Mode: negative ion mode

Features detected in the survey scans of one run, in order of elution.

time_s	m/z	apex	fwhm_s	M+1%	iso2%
1022	1220.803	2.2e1	4	-	-
1022	1284.993	1.8e1	6	-	-
1022	929.669	5.9e1	5	-	-
1022	725.523	5.9e1	5	-	-
1022	845.595	4.8e1	5	-	-
1022	999.794	4.8e1	6	-	-
1022	1195.863	4.7e1	4	-	-
1022	1131.843	4.4e1	4	-	-
1022	1143.840	3.9e1	5	-	-
1022	871.645	3.6e1	8	-	-
1022	613.433	3.6e1	3	-	-
1022	790.552	3.2e1	5	-	-
1022	891.685	2.8e1	5	-	-
1022	872.659	2.2e1	3	-	-
1023	1297.929	5.9e1	7	-	-
1023	1117.835	5.8e1	6	-	-
1023	1162.869	5.0e1	4	-	-
1023	1211.882	5.0e1	6	-	-
1023	1283.959	4.6e1	9	-	-
1023	983.775	4.3e1	7	-	-
1023	759.618	3.8e1	8	-	-
1023	985.800	3.8e1	4	-	-
1023	1338.018	3.7e1	5	106	-
1023	1035.789	3.4e1	14	75	-
1023	1254.921	3.2e1	3	-	-
1023	1267.922	3.0e1	6	-	-
1023	1138.853	3.0e1	5	-	-
1023	1169.876	2.7e1	5	-	-
1023	1145.888	2.5e1	5	-	-
1023	802.597	2.1e1	4	-	-
1023	637.144	2.0e1	5	-	-
1023	985.781	5.1e1	7	78	-
1023	1197.901	5.1e1	16	90	-
1023	1295.916	4.3e1	4	-	-
1023	1209.905	3.8e1	4	104	-
1023	1115.815	3.7e1	5	-	-
1023	1153.842	3.5e1	7	-	-
1023	712.511	3.5e1	5	-	-
1023	920.707	2.4e1	6	-	-
1023	1038.746	2.2e1	5	-	-
1023	1175.890	2.2e1	5	-	-
1023	136.893	1.9e1	6	-	-
1023	1075.810	1.6e1	6	-	-
1024	1296.950	5.9e1	9	-	-
1024	1211.899	5.3e1	11	-	-
1024	1141.850	5.2e1	3	-	-
1024	1131.867	4.7e1	6	-	-
1024	1209.885	4.3e1	10	92	-
1024	1132.841	4.3e1	4	-	-
1024	1240.882	3.9e1	5	-	-
1024	1079.766	3.6e1	6	-	-
1024	1158.830	3.5e1	5	-	-
1024	1157.848	3.4e1	7	-	-
1024	1352.012	3.3e1	4	-	-
1024	1069.759	3.0e1	4	-	-
1024	114.938	2.6e1	12	-	-
1024	1155.826	2.1e1	7	-	-
1024	1281.931	5.0e1	12	88	-
1024	1064.785	3.6e1	3	-	-
1024	930.702	3.5e1	4	-	-
1024	1268.910	3.3e1	7	-	-
1024	1000.819	3.2e1	5	-	-
1024	1251.888	2.4e1	5	-	-
1025	925.224	3.0e1	6	-	-
1025	1172.795	2.4e1	8	-	-
1025	1118.837	4.5e1	7	-	-
1025	1144.852	3.4e1	10	-	-
1025	486.280	1.6e1	6	-	-
1026	1077.800	2.9e1	4	-	-
1026	1037.765	2.7e1	5	-	-
1026	495.338	2.6e1	5	-	-
1027	935.675	2.0e1	6	-	-
1027	627.445	5.4e1	6	-	-
1027	1034.783	4.9e1	10	-	-
1027	125.934	1.8e1	6	-	-
1028	925.671	2.2e1	4	-	-
1028	1176.920	1.9e1	8	-	-
1028	822.603	1.9e1	4	-	-
1028	1281.959	3.7e1	5	-	-
1028	1116.868	2.6e1	7	-	-
1028	1205.844	2.4e1	6	-	-
1028	885.686	2.2e1	3	-	-
1028	1023.799	2.1e1	6	-	-
1028	1072.793	2.0e1	4	-	-
1028	1298.965	1.8e1	4	-	-
1029	199.853	4.3e1	16	-	-
1029	1239.890	4.1e1	8	-	-
1029	931.698	3.4e1	3	-	-
1029	1352.994	3.4e1	5	-	-
1029	969.791	3.1e1	3	-	-
1029	1050.789	2.8e1	7	-	-
1029	930.701	2.7e1	6	-	-
1029	1087.831	2.2e1	4	-	-
1029	916.673	5.4e1	5	-	-
1029	1283.938	3.5e1	3	-	-
1029	1196.884	3.2e1	3	-	-
1030	1162.866	5.1e1	4	-	-
1030	482.342	3.6e1	4	-	-
1030	1337.994	3.5e1	6	-	-
1030	1155.825	3.3e1	6	-	-
1030	987.777	2.1e1	4	-	-
1030	1006.786	2.0e1	5	-	-
1031	485.283	4.7e1	9	-	-
1031	1104.833	4.4e1	7	-	-
1031	787.530	4.4e1	5	63	-
1031	954.767	2.0e1	3	-	-
1031	1235.897	1.8e1	6	-	-
1031	1019.732	1.7e1	3	-	-
1031	982.785	5.6e1	12	-	-
1031	1351.990	3.3e1	7	-	-
1031	438.355	2.6e1	5	-	-
1031	1268.955	2.4e1	5	-	-
1031	1015.795	2.1e1	6	-	-
1031	1037.825	2.1e1	5	-	-
1032	997.791	4.9e1	3	-	-
1032	1049.777	4.3e1	11	-	-
1032	482.326	4.2e1	6	-	-
1032	1225.929	4.2e1	4	-	-
1032	995.782	3.4e1	3	-	-
1032	1146.858	2.6e1	5	-	-
1032	918.698	2.4e1	4	-	-
1032	917.679	4.8e1	14	-	-
1032	1142.863	3.9e1	9	-	-
1032	713.182	3.3e1	14	-	-
1032	1310.950	2.5e1	9	-	-
1032	169.882	1.5e1	5	-	-
1033	1161.876	5.6e1	6	-	-
1033	1129.841	3.8e1	4	-	-
1033	1265.938	1.7e1	4	-	-
1033	692.541	1.5e1	5	-	-
1033	1035.769	4.4e1	4	-	-
1033	1338.011	4.4e1	4	-	-
1033	871.660	3.2e1	3	-	-
1033	1173.840	2.9e1	4	-	-
1033	686.503	2.8e1	7	-	-
1033	1254.892	2.3e1	3	-	-
1033	885.667	2.3e1	3	-	-
1033	978.746	2.2e1	4	-	-
1033	1164.880	1.8e1	4	-	-
1034	1149.868	5.8e1	4	-	-
1034	1136.850	5.4e1	4	-	-
1034	963.781	4.5e1	4	-	-
1034	144.926	4.3e1	21	-	-
1034	136.895	2.2e1	17	-	-
1034	1118.850	4.4e1	5	-	-
1034	1158.821	3.3e1	8	-	-
1034	919.670	3.0e1	4	-	-
1034	1153.849	2.6e1	5	-	-
1034	978.766	2.3e1	7	-	-
1034	1179.871	2.1e1	5	-	-
1034	890.671	1.8e1	4	-	-
1034	611.447	1.6e1	4	-	-
1035	685.510	5.3e1	4	-	-
1035	1295.936	4.0e1	17	-	-
1035	1209.866	3.6e1	3	-	-
1035	998.786	3.1e1	2	-	-
1035	1012.800	3.0e1	7	-	-
1035	711.498	2.9e1	3	-	-
1035	1366.970	1.6e1	5	-	-
1035	1335.961	1.4e1	4	-	-
1035	1001.252	1.2e1	6	-	-
1035	993.783	5.6e1	8	84	-
1035	1296.967	3.6e1	8	-	-
1035	1000.796	2.7e1	6	-	-
1035	1138.847	2.1e1	5	-	-
1035	897.688	1.4e1	4	-	-
1036	1136.869	5.7e1	6	-	-
1036	1253.893	3.4e1	4	-	-
1036	1210.888	2.7e1	4	-	-
1036	1127.781	2.6e1	5	-	-
1036	1310.969	2.5e1	5	-	-
1036	1177.835	2.4e1	4	-	-
1036	114.935	2.2e1	11	-	-
1036	831.606	4.1e1	8	-	-
1036	983.785	3.3e1	5	-	-
1036	1269.950	3.0e1	5	-	-
1036	889.667	2.9e1	5	-	-
1036	1298.931	2.7e1	3	-	-
1036	1155.843	2.5e1	5	-	-
1036	325.187	1.8e1	4	-	-
1037	1143.846	4.4e1	4	-	-
1037	775.576	3.7e1	4	-	-
1037	1171.839	2.1e1	5	-	-
1037	1063.813	2.0e1	5	-	-
1037	199.856	4.5e1	8	-	-
1037	1225.888	4.4e1	5	-	-
1037	438.351	3.2e1	3	-	-
1037	1179.836	2.9e1	7	-	-
1037	885.656	2.8e1	6	-	-
1037	681.497	2.2e1	7	-	-
1038	1009.764	2.0e1	4	-	-
1038	1189.844	2.0e1	4	78	-
1038	158.915	1.2e1	6	-	-
1038	1035.780	4.0e1	3	-	-
1038	1163.870	3.6e1	5	-	-
1038	1169.829	1.5e1	4	-	-
1039	685.498	5.6e1	3	-	-
1039	1065.743	5.3e1	5	-	-
1039	1102.840	5.1e1	5	-	-
1039	1149.850	4.9e1	4	-	-
